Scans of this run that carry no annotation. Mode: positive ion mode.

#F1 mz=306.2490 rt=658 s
304.2666	33
288.2596	31
284.9671	46
271.1195	49
270.2224	59
268.1859	39
265.0156	59
260.0783	34
250.9584	31
249.0568	33
246.1160	59
244.0947	49
244.0841	53
242.0818	34
235.1389	49
223.9885	59
223.1368	39
214.0376	36
209.1745	36
209.0861	31
208.1122	36
196.8963	33
196.1168	38
186.1370	46
166.1177	29
143.0803	33
138.1265	33
129.0739	33
127.0423	62
124.0805	41
110.0368	39
109.1019	48
100.1101	31
95.0893	33
93.0731	100
69.0681	33

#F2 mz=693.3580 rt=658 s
675.3238	15
664.2740	36
663.2038	44
651.9469	14
632.2026	26
631.3323	16
631.2755	19
631.1945	100
619.2153	13
614.3796	14
612.3049	22
602.1926	19
570.9969	14
544.1305	13
517.1710	24
496.0614	17
489.1515	16
488.2495	15
462.2722	13
458.1352	15
447.1960	13
441.2984	13
423.2728	14
413.2334	15
409.1547	13
398.1396	21
385.1856	18
344.0657	13
343.0905	54
343.0687	23
306.1431	15
291.2281	16
284.0531	13
258.1311	18
228.0934	13
89.0595	16

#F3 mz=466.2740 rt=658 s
436.1884	2
426.2371	3
424.0901	2
416.7499	4
411.1042	2
385.2224	3
385.2029	14
385.1794	100
365.8424	3
317.1604	2
264.1943	2
255.2352	4
249.1836	5
238.9710	2
210.0903	2
209.0300	2
200.0702	4
170.0974	4
161.1353	4
145.0529	2
136.0828	4
135.0836	2

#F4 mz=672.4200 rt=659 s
672.4280	100
661.4737	5
654.4500	4
641.2563	4
626.5396	7
626.3826	4
580.2365	10
580.1899	5
544.1987	8
529.2086	6
521.9407	4
513.2323	4
510.0126	5
486.1994	4
482.2494	9
441.2695	5
441.1488	6
430.3792	6
426.1531	4
415.2328	5
403.1320	14
401.1778	5
396.2194	4
374.6511	6
361.2713	4
361.2456	7
354.2050	10
283.0869	7
235.1689	5
222.1381	4
219.0966	17
193.0986	5
154.0567	7
137.0980	5
137.0583	4
89.0590	7

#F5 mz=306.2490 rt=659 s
292.2145	31
278.1876	45
277.1840	94
276.1829	30
271.0734	36
267.0058	33
266.0426	34
266.0250	36
261.0724	36
260.0987	71
256.1474	49
250.1116	30
248.9888	42
248.0992	39
247.0824	48
244.0940	100
237.1619	37
233.1569	34
225.0823	31
223.1442	42
223.1253	79
222.1808	30
220.9861	34
208.2173	76
204.0837	46
195.1010	45
191.1835	54
189.1690	33
187.1385	46
147.1014	36
132.0549	36
126.0859	28
121.1250	31
109.1083	30
105.0722	39
69.0723	30

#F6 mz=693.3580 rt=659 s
662.3163	34
662.1902	30
660.7557	19
633.2004	59
632.1996	27
631.2025	100
631.1742	25
606.3640	33
578.3500	16
573.2234	21
551.3081	41
534.1904	16
533.3197	24
533.1763	24
514.1999	32
513.9250	20
508.3311	21
490.2641	16
475.9528	17
459.1549	15
440.2401	15
428.1244	15
409.1271	22
402.1601	15
389.2870	21
385.1820	39
371.1659	17
350.1902	18
320.1093	20
311.1042	20
287.1345	25
281.0020	18
221.1071	19
216.2004	16
202.0890	15
89.0653	16

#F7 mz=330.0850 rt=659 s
313.2818	7
290.2855	4
275.0404	17
274.0361	100
268.9120	4
261.1335	5
260.1963	4
244.2063	7
242.0638	4
241.0526	5
233.1255	4
230.1859	6
227.0818	4
195.0316	4
184.9764	3
178.1653	5
172.9500	3
169.0033	5
167.9940	12
166.9860	38
165.9873	5
145.1011	3
135.0957	13
135.0813	18
123.0846	15
123.0780	6
121.0721	6
121.0646	5
120.0892	4
119.0880	3
117.0745	4
107.0893	6
107.0536	3
105.0785	8
103.0595	5
81.0707	4

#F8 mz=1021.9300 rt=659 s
1021.9149	100
1004.4892	2
1004.4372	2
991.5034	1
981.2937	1
970.3870	1
960.4145	1
943.4578	2
907.4425	1
887.2443	1
876.9689	1
867.3652	1
864.3610	2
860.3155	2
849.3548	2
825.2784	1
813.3021	2
802.9501	1
800.2100	2
798.5325	2
774.3603	1
759.3475	1
755.3003	1
746.2894	1
684.2925	1
658.3671	1
610.4416	1
550.2587	1
494.3514	1
479.2038	1
462.2137	1
386.2565	1
254.1846	1
160.0817	1
145.0534	1
132.1303	1

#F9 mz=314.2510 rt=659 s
296.2215	30
284.2045	28
281.1021	100
270.2179	18
251.1487	23
245.1409	20
244.1448	49
242.1901	21
242.1169	18
241.0897	21
232.1751	41
230.1606	20
213.1732	25
204.8633	21
195.1229	23
193.1276	51
189.0679	33
187.1532	29
187.1444	52
187.1159	18
183.0244	18
176.1146	51
171.1039	24
168.0638	20
165.1291	20
160.0747	25
150.0775	24
142.0660	18
138.1419	26
126.1295	20
124.0140	22
93.0689	18

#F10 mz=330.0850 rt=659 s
315.2820	5
313.2826	3
312.2650	4
312.2375	3
300.2716	2
300.1029	6
298.0980	2
275.2662	3
275.1601	3
275.0359	8
274.0354	100
270.0874	2
245.2106	3
244.1114	4
241.0735	3
241.0598	2
233.0725	2
231.2053	5
230.1986	4
218.0889	2
208.0682	2
167.0412	3
166.9866	25
165.9856	3
162.1297	2
145.0872	2
123.0815	20
121.0890	3
121.0708	4
107.0544	3
106.0731	2
105.0689	4
103.0787	3
95.0868	2
95.0819	2

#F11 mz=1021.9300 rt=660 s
1021.9188	100
985.8974	2
972.5839	2
970.1783	3
969.8502	1
962.3651	2
942.3721	1
938.9093	2
908.9828	1
899.9363	2
887.4529	1
876.3189	1
871.9437	2
838.5687	2
812.7918	1
806.2456	2
803.2750	1
795.3986	1
795.1952	3
735.5646	3
715.9356	1
709.0255	1
687.1183	1
676.1890	2
649.1300	1
622.1778	3
615.8724	2
543.3272	1
536.1649	2
532.3469	2
486.0090	2
453.1957	2
418.4504	1
379.2475	1
358.1329	1
162.0773	1

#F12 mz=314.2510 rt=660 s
299.0833	46
298.1092	33
298.0970	37
297.1961	35
295.0970	50
282.1598	48
282.1116	57
267.0435	33
245.2084	33
242.1827	33
228.1222	33
227.1558	54
215.1361	59
213.0404	44
202.1197	89
201.0963	43
197.0866	67
191.0908	52
190.1183	37
188.1453	33
188.1004	35
187.1104	100
162.0960	44
162.0842	39
161.0578	43
157.0686	35
151.0466	83
149.1003	61
148.0743	57
147.0910	50
146.0932	37
145.1070	56
133.0623	37
99.0434	44
90.0960	80
77.0387	39

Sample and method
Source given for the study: cover crops
Preparation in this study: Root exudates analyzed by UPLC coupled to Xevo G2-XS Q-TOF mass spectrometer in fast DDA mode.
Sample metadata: material: root exudate
Study: CoverCrop RootExudates LCMS/MS DDA
Tags: cover crops
Repository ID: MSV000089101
